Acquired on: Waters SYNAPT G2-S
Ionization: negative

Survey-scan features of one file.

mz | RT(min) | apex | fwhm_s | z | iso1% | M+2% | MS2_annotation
383.209 | 14.74 | 3.0e3 | 15 | 1 | 19 | - |
868.508 | 14.74 | 1.4e3 | 64 | - | - | - |
224.028 | 14.74 | 1.4e3 | 15 | - | - | - |
928.585 | 14.74 | 1.3e3 | 21 | 1 | 66 | - |
365.059 | 14.74 | 1.2e3 | 94 | - | - | - |
946.485 | 14.74 | 1.1e3 | 21 | - | - | - |
375.092 | 14.74 | 1.1e3 | 32 | 1 | 34 | - |
874.555 | 14.78 | 1.8e4 | 24 | 1 | 47 | - |
223.028 | 14.78 | 4.2e3 | 19 | - | - | - |
343.155 | 14.78 | 2.4e3 | 36 | - | - | - |
788.541 | 14.81 | 1.2e3 | 24 | - | - | - |
279.163 | 14.84 | 1.6e4 | 30 | 1 | 14 | 6 |
878.586 | 14.84 | 4.9e3 | 34 | - | - | - |
815.540 | 14.84 | 2.8e3 | 26 | - | - | - |
629.513 | 14.84 | 1.4e3 | 11 | - | - | - |
288.991 | 14.84 | 1.2e3 | 89 | - | - | - |
309.173 | 14.88 | 1.4e4 | 21 | 1 | 15 | 82 |
491.357 | 14.88 | 3.1e3 | 102 | - | - | - |
427.235 | 14.88 | 1.1e3 | 19 | - | - | - |
277.175 | 14.88 | 1.1e3 | 28 | - | - | - |
898.485 | 14.93 | 3.8e3 | 36 | - | - | - |
826.555 | 14.96 | 8.8e4 | 30 | 1 | 47 | 14 |
913.578 | 14.96 | 2.4e4 | 6 | 1 | 63 | - |
744.550 | 14.96 | 2.9e3 | 44 | - | - | - |
816.528 | 14.96 | 1.7e3 | 42 | 1 | 66 | 46 |
568.960 | 14.96 | 9.4e2 | 13 | - | - | - |
915.591 | 15.00 | 2.2e4 | 11 | - | - | - |
894.542 | 15.00 | 2.7e3 | 40 | 1 | 50 | 21 |
879.589 | 15.00 | 2.2e3 | 40 | 1 | 38 | - |
419.209 | 15.00 | 1.0e3 | 24 | - | - | - |
473.281 | 15.03 | 5.3e4 | 19 | 1 | 27 | 5 | C28H42O4P-
865.497 | 15.03 | 3.1e4 | 64 | 1 | 56 | 18 |
283.263 | 15.03 | 1.5e4 | 8 | 1 | 22 | - |
383.188 | 15.03 | 1.5e4 | 8 | - | - | - |
455.186 | 15.03 | 3.9e3 | 38 | 1 | 24 | 48 |
237.035 | 15.03 | 3.4e3 | 100 | - | - | - |
351.250 | 15.03 | 3.1e3 | 8 | - | - | - |
251.051 | 15.03 | 2.2e3 | 116 | - | - | - |
819.511 | 15.03 | 2.0e3 | 97 | 1 | 40 | - |
805.618 | 15.03 | 1.4e3 | 53 | - | - | - |
